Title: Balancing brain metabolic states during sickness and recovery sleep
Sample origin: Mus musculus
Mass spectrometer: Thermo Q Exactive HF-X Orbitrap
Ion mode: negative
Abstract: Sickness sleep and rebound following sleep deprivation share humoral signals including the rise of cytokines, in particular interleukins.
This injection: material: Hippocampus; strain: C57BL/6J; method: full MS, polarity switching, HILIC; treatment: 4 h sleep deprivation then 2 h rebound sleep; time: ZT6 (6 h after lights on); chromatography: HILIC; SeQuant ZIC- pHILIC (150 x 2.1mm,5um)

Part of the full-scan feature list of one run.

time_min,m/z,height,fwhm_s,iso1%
1.36,764.5236,1.0e6,8,41
1.36,788.5229,9.3e5,7,39
1.36,738.5075,8.7e5,7,29
1.36,726.5435,7.6e5,8,43
1.36,303.2778,6.1e5,12,-
1.36,213.1856,5.7e5,16,-
1.36,269.1388,5.1e5,8,-
1.36,700.5279,4.6e5,12,67
1.36,185.1179,3.9e5,21,-
1.36,309.1695,3.6e5,7,-
1.36,313.2376,3.4e5,15,-
1.38,347.2094,4.3e6,8,42
1.38,151.0396,3.9e6,9,-
1.38,299.2013,6.3e5,12,25
1.38,255.2670,3.9e5,19,-
1.40,171.1386,2.1e6,94,-
1.40,711.4221,1.3e6,9,35
1.40,165.0404,1.3e6,31,-
1.40,239.0591,9.4e5,13,-
1.40,223.0278,7.8e5,16,-
1.40,697.2907,6.8e5,9,31
1.40,77.2713,5.0e5,7,-
1.40,213.1491,4.4e5,11,-
1.40,313.0780,3.7e5,9,-
1.40,77.2720,3.1e5,10,-
1.41,731.4037,3.5e5,6,-
1.41,315.2531,3.1e5,8,-
1.43,283.3007,2.4e6,7,-
1.43,339.3260,8.7e5,13,-
1.43,283.3508,4.4e5,14,-
1.45,143.1073,3.2e6,6,-
1.45,221.0815,3.4e5,12,-
1.47,70.8174,4.3e6,14,-
1.47,449.3028,2.8e6,16,24
1.47,401.2899,2.0e6,16,35
1.47,842.5549,1.9e6,18,57
1.47,866.5548,1.2e6,14,52
1.47,568.2671,1.2e6,10,35
1.47,870.5864,8.5e5,13,48
1.47,71.0682,8.2e5,17,-
1.47,846.5859,6.5e5,8,31
1.47,281.8802,6.3e5,11,-
1.47,818.5543,5.9e5,6,-
1.47,848.6018,5.9e5,13,-
1.47,284.6573,5.8e5,13,-
1.47,724.5980,4.5e5,9,-
1.47,310.3108,4.5e5,20,-
1.47,297.2793,3.9e5,13,-
1.47,758.5699,3.8e5,12,-
1.47,459.0075,3.5e5,9,-
1.47,284.2252,3.1e5,8,-
1.47,722.5980,3.0e5,7,-
1.49,820.5706,4.8e6,20,46
1.49,93.0343,4.1e6,6,-
1.49,419.2923,3.8e6,16,27
1.49,182.9636,3.7e6,4,-
1.49,133.0655,2.6e6,16,11
1.49,297.2428,2.4e6,20,23
1.49,269.2480,2.3e6,20,22
1.49,71.0676,9.9e5,16,-
1.49,284.2576,9.3e5,14,-
1.49,329.2688,7.9e5,12,-
1.49,794.5550,7.4e5,20,41
1.49,868.5707,6.0e5,13,65
1.49,723.5946,5.2e5,12,-
1.49,403.3055,5.1e5,11,-
1.49,393.2769,5.0e5,20,-
1.49,186.1131,4.6e5,14,-
1.49,417.3211,4.6e5,10,-
1.49,155.1074,4.6e5,23,-
1.49,371.2796,3.3e5,14,-
1.51,311.2949,2.3e6,16,26
1.51,70.5708,1.5e6,18,-
1.51,97.0292,1.0e6,14,-
1.51,285.1254,7.3e5,8,-
1.51,619.2878,6.3e5,11,43
1.51,699.4964,5.7e5,19,-
1.51,673.4805,4.6e5,14,-
1.51,793.5430,3.9e5,14,-
1.51,227.1284,3.1e5,30,-
1.53,296.2587,4.1e6,13,18
1.53,283.2729,3.4e6,19,20
1.53,85.0293,1.8e6,19,-
1.53,89.0242,1.7e6,17,-
1.53,280.2643,1.5e6,17,24
1.53,344.2798,1.4e6,16,-
1.53,70.5714,1.1e6,18,-
1.53,205.1593,1.0e6,19,-
1.53,326.2694,9.5e5,12,26
1.53,145.0502,9.4e5,11,-
1.53,457.1859,7.2e5,12,36
1.53,255.2003,6.5e5,26,-
1.53,187.0066,3.1e5,14,-
1.54,101.0605,4.4e6,6,-
1.54,298.2743,2.4e6,14,22
1.54,184.9607,2.1e6,10,-
1.54,112.0513,1.6e6,102,-
1.54,219.1022,6.5e5,12,-
1.54,189.0916,5.3e5,14,-
1.54,310.2379,4.1e5,10,-
1.54,268.2640,4.1e5,12,-
1.54,385.1779,3.5e5,8,-
1.54,268.2278,3.3e5,10,-
1.54,552.2724,3.2e5,11,-
1.56,242.1757,2.8e6,8,17
1.56,73.0293,2.8e6,19,-
1.56,314.2693,1.1e6,17,-
1.56,792.5395,5.3e5,22,-
1.56,789.5758,3.9e5,8,-
1.58,93.0343,4.3e6,25,-
1.58,312.2537,1.1e6,12,-
1.58,282.3195,5.7e5,19,-
1.58,91.0299,5.3e5,7,-
1.58,145.0517,4.5e5,4,-
1.58,791.5916,4.2e5,19,52
1.58,82.0408,4.0e5,10,-
1.58,150.0669,3.7e5,9,-
1.58,113.0241,3.0e5,37,-
1.58,336.3267,3.0e5,25,-
1.60,129.0918,3.0e6,26,10
1.60,283.2237,1.4e6,12,-
1.60,226.1808,9.1e5,10,-
1.60,282.2725,7.2e5,10,-
1.60,123.0213,4.8e5,21,-
1.62,185.0273,6.4e5,9,-
1.62,255.2411,5.0e5,11,-
1.62,241.0842,3.3e5,8,-
1.64,112.9853,4.3e6,8,-
1.64,138.0193,3.2e6,19,-
1.64,500.2774,2.6e6,13,27
1.64,462.2981,1.6e6,12,24
1.64,171.1022,1.2e6,23,-
1.64,282.2896,7.4e5,13,-
1.64,124.0512,3.3e5,23,-
1.64,214.0539,3.0e5,6,-
1.66,217.0419,3.3e6,7,14
1.66,480.3085,1.4e6,13,26
1.66,215.1102,7.1e5,8,34
1.66,464.3135,5.6e5,15,26
1.66,228.1600,4.7e5,8,-
1.66,431.2276,4.3e5,9,-
1.66,528.3083,4.0e5,17,-
1.66,212.1651,3.6e5,8,-
1.67,478.2929,2.0e6,12,27
1.67,436.2822,6.2e5,11,22
1.67,99.0449,5.2e5,23,-
1.67,199.7690,3.9e5,10,-
1.69,241.1076,4.1e5,13,-
1.69,628.3249,3.8e5,10,-
1.71,452.2773,1.7e6,10,27
1.71,300.1808,1.5e6,8,13
1.71,357.2023,8.5e5,8,-
1.71,300.1571,6.1e5,9,-
1.73,143.1073,3.4e6,4,-
1.73,437.2662,2.1e6,9,25
1.73,604.3247,6.9e5,9,45
1.73,315.1804,6.8e5,7,-
1.73,149.0603,5.2e5,10,-
1.75,138.0193,3.6e6,11,-
1.75,584.3561,3.3e6,8,24
1.75,157.0866,2.0e6,7,-
1.75,254.1157,1.2e6,6,-
1.75,461.2665,1.1e6,9,17
1.75,463.2822,9.7e5,10,17
1.75,520.3397,8.5e5,8,31
1.75,170.1182,8.0e5,7,-
1.75,522.3554,5.5e5,8,-
1.75,457.2353,4.9e5,10,-
1.75,155.0710,4.6e5,16,-
1.75,490.2929,4.0e5,9,-
1.75,483.1152,3.7e5,18,-
1.75,492.3086,3.2e5,8,-
1.77,494.3243,3.1e6,7,24
1.77,170.0277,3.1e6,6,-
1.77,131.0710,1.5e6,7,-
1.77,202.1080,7.8e5,6,-
1.77,171.0117,7.4e5,4,-
1.77,180.0189,6.8e5,7,-
1.77,152.9954,6.8e5,8,-
1.77,419.2559,4.7e5,10,-
1.77,208.1024,4.5e5,6,-
1.77,580.3246,3.7e5,7,-
1.77,433.2350,3.6e5,7,-
1.77,283.2755,3.1e5,8,-
1.79,143.1074,3.2e6,10,-
1.79,464.2771,1.6e6,7,23
1.79,135.0448,8.8e5,6,-
1.79,172.0975,8.3e5,3,-
1.79,468.2483,7.0e5,7,-
1.79,206.0817,6.5e5,6,-
1.79,165.0553,4.9e5,4,-
1.79,185.0814,4.3e5,17,-
1.79,195.0972,3.7e5,3,-
1.80,85.0293,4.3e6,4,-
1.80,73.0293,3.1e6,15,-
1.80,103.0398,1.7e6,4,-
1.80,261.1338,1.4e6,3,-
1.80,78.9588,1.2e6,9,-
1.80,186.1131,1.0e6,7,-
1.80,143.0710,9.3e5,9,-
1.80,123.0213,8.6e5,10,-
1.80,201.1128,8.2e5,4,-
1.80,143.0346,7.6e5,4,-
1.80,172.1339,6.5e5,3,-
1.80,170.0819,6.0e5,4,-
1.80,156.0663,5.5e5,4,-
1.80,159.1023,4.9e5,4,-
1.80,159.0658,4.8e5,13,-
1.80,297.1336,4.4e5,4,-
1.80,231.0870,4.4e5,4,-
1.80,245.1024,4.3e5,6,-
1.80,483.2485,4.1e5,9,-
1.80,157.0501,4.1e5,11,-
1.80,127.0397,3.9e5,25,-
1.80,99.0085,3.8e5,10,-
1.80,226.1081,3.7e5,6,-
1.80,236.1052,3.5e5,7,-
1.82,107.0360,1.6e6,4,-
1.82,123.0560,1.4e6,4,-
1.82,109.0404,8.9e5,7,-
1.82,132.0563,7.7e5,4,-
1.82,244.1185,7.0e5,12,-
1.82,130.0506,6.0e5,4,-
1.82,133.9914,5.1e5,3,-
1.82,173.0450,4.9e5,6,-
1.82,163.0623,4.6e5,7,-
1.82,148.0512,4.5e5,4,-
1.82,136.0513,3.7e5,8,-
1.82,215.0919,3.5e5,19,-
1.82,160.0610,3.3e5,3,-
1.82,145.0517,3.2e5,8,-
1.82,133.0516,3.1e5,4,-
1.82,134.0356,3.0e5,22,-
1.84,89.0242,4.0e6,6,-
1.84,187.0971,9.2e5,7,-
1.84,237.0910,6.5e5,6,-
1.84,202.0383,5.1e5,4,-
1.84,150.0038,4.9e5,3,-
1.84,146.0455,4.1e5,7,-
1.86,169.0979,3.4e6,8,8
1.86,96.9693,2.5e6,42,-
1.86,188.0924,2.0e6,7,6
1.86,84.0089,1.3e6,16,-
1.86,166.9932,1.3e6,142,-
1.86,102.0558,1.1e6,11,-
1.86,86.9745,4.6e5,11,-
1.88,156.9457,1.4e6,6,-
1.90,121.0292,4.0e6,12,-
1.90,123.0213,3.5e6,7,3
1.90,140.0713,3.9e5,16,-
1.92,75.0084,1.4e6,7,-
1.92,170.9965,1.4e6,13,-
1.92,171.0658,7.3e5,13,11
1.92,234.9230,5.8e5,10,-
1.94,242.1029,5.5e5,12,-
1.94,147.0296,4.5e5,12,-
1.94,139.0162,3.4e5,9,-
1.94,189.0764,3.2e5,13,-
1.95,377.1414,4.2e5,13,-
2.01,172.9574,4.6e5,17,-
2.03,695.4273,7.0e5,17,47
2.05,115.0761,4.8e6,9,-
2.05,151.0396,4.5e6,4,-
2.05,93.0343,4.0e6,10,-
2.05,138.0192,3.3e6,4,-
2.05,143.1073,3.3e6,8,-
2.07,73.0294,2.6e6,8,-
2.07,84.0088,2.1e6,9,-
2.12,121.0291,4.1e6,12,-
2.12,842.5541,3.2e5,18,54
2.16,101.0605,4.4e6,11,-
2.16,820.5707,1.0e6,20,-
2.16,150.0038,3.2e5,15,-
2.18,151.0396,4.8e6,7,-
2.18,87.0449,3.7e6,8,-
2.18,73.0294,3.3e6,11,-
2.20,157.1229,4.3e6,31,-
2.20,219.1748,3.4e6,161,-
2.20,84.0088,2.4e6,20,-
2.20,105.9356,8.6e5,12,-
2.20,75.0201,8.1e5,6,-
2.20,107.9338,3.8e5,15,-
2.22,123.9016,5.7e5,22,-
2.22,166.0506,3.4e5,30,-
2.23,143.1073,3.8e6,9,-
2.23,74.9966,1.1e6,10,-
2.33,108.9959,4.0e5,37,-
2.35,101.0604,4.3e6,11,-
2.35,75.0135,2.4e6,7,5
2.35,179.0110,1.3e6,40,-
2.35,135.9705,5.4e5,15,-
2.37,77.0127,4.5e6,4,-
2.37,73.0293,2.8e6,18,-
2.40,115.0761,4.8e6,10,-
2.40,151.0395,4.5e6,15,-
2.42,93.0342,4.2e6,4,-
2.42,143.1073,3.4e6,17,-
2.42,163.0760,3.5e5,15,-
2.42,150.0036,3.4e5,4,-
2.44,75.0033,4.6e6,7,-
2.44,75.0141,3.7e6,4,-
2.46,117.0553,1.1e6,17,-
2.46,154.0868,5.1e5,9,-
2.48,93.0343,4.3e6,39,-
2.48,75.0139,3.5e6,6,-
2.48,114.9359,1.0e6,24,-
2.48,107.0359,5.7e5,4,-
2.50,121.0403,1.9e6,12,-
2.50,91.0298,5.9e5,6,-
2.51,109.0403,1.8e6,6,-
2.51,173.0826,3.4e5,4,-
2.55,83.0248,2.3e6,7,-
2.55,84.0088,1.7e6,15,-
2.55,76.9877,4.1e5,8,-
2.57,174.0403,2.5e6,42,-
2.59,121.0291,4.1e6,22,-
2.65,91.0218,4.7e6,11,-
2.65,91.0299,1.9e6,9,-
2.65,130.9437,6.8e5,8,-
2.65,147.0672,6.4e5,11,-
2.65,115.9203,4.9e5,8,-
2.65,115.0033,4.1e5,10,-
2.66,75.0035,1.0e6,8,-
2.68,143.1073,2.9e6,4,-
2.68,76.0119,2.3e6,4,-
2.68,123.0560,6.2e5,11,-
2.68,118.0407,6.1e5,10,-
2.70,128.0349,3.1e6,21,-
2.70,75.0101,7.4e5,7,-
2.70,75.0107,3.2e5,6,-
2.72,117.0554,4.4e6,10,6
2.72,132.0563,4.2e6,6,7
2.72,145.0516,4.1e6,4,-
2.72,120.0563,3.5e6,6,-
2.72,82.0408,3.3e6,8,-
2.72,133.0516,2.6e6,6,6
2.72,130.0406,2.5e6,6,-
2.72,121.0516,2.3e6,6,-
2.72,163.0621,2.3e6,6,-
2.72,135.9446,2.3e6,15,-
2.72,131.0359,2.0e6,6,-
2.72,136.0512,1.9e6,6,-
2.72,147.0672,1.8e6,3,-
2.72,157.0516,1.7e6,4,-
2.72,186.0780,1.7e6,6,-
2.72,148.0512,1.6e6,7,-
2.72,159.0672,1.4e6,6,-
2.72,134.0356,1.3e6,8,-
2.72,172.0624,1.2e6,6,-
2.72,122.0356,1.1e6,7,-
2.72,81.0456,1.1e6,9,-
2.72,107.0248,9.8e5,6,-
2.72,82.0296,9.7e5,9,-
2.72,177.0777,9.3e5,6,-
2.72,173.0829,9.1e5,6,-
2.72,146.0720,8.9e5,6,-
2.72,135.0672,8.6e5,6,-
2.72,175.0620,8.1e5,6,-
2.72,162.0668,8.0e5,6,-
2.72,123.0672,7.9e5,4,-
2.72,134.0720,7.8e5,6,-
2.72,161.0828,7.3e5,6,-
2.72,241.0716,7.3e5,22,24
2.72,108.0200,6.7e5,6,-
2.72,149.0464,6.2e5,6,-
2.72,68.0140,5.7e5,6,-
2.72,76.9878,5.6e5,6,-
2.72,212.0937,5.1e5,15,-
2.72,204.0885,4.4e5,4,-
2.72,161.0464,4.2e5,7,-
2.72,183.0672,3.8e5,8,-
2.72,135.0308,3.5e5,6,-
2.72,156.0563,3.5e5,8,-
2.74,524.2772,1.5e6,9,26
2.74,462.2980,6.0e5,8,24
2.74,204.0331,3.0e5,10,-
2.76,500.2774,9.9e5,8,22
2.78,179.0110,1.1e6,20,-
2.78,480.3086,8.8e5,9,23
2.78,478.2929,7.5e5,13,24
2.80,143.1073,2.8e6,7,-
2.80,77.0128,1.1e6,13,-
2.81,241.2167,3.6e5,65,-
2.81,275.1681,3.1e5,27,-
2.83,84.0089,1.4e6,56,-
2.85,311.1679,8.8e5,33,22
2.85,248.5811,6.6e5,21,-
2.85,279.1628,4.1e5,31,-
2.87,190.0538,1.8e6,8,17
2.87,265.1472,1.4e6,30,12
2.87,137.9401,1.2e6,19,-
2.87,76.9878,5.6e5,8,-
2.87,116.9341,4.7e5,50,-
2.87,339.1990,4.1e5,27,-
2.87,134.0594,3.3e5,7,-
2.89,82.0408,3.9e6,7,-
2.89,135.9447,3.3e6,10,-
2.89,92.0252,3.0e6,9,-
2.89,133.0511,2.8e6,10,6
2.89,133.9913,2.2e6,7,-
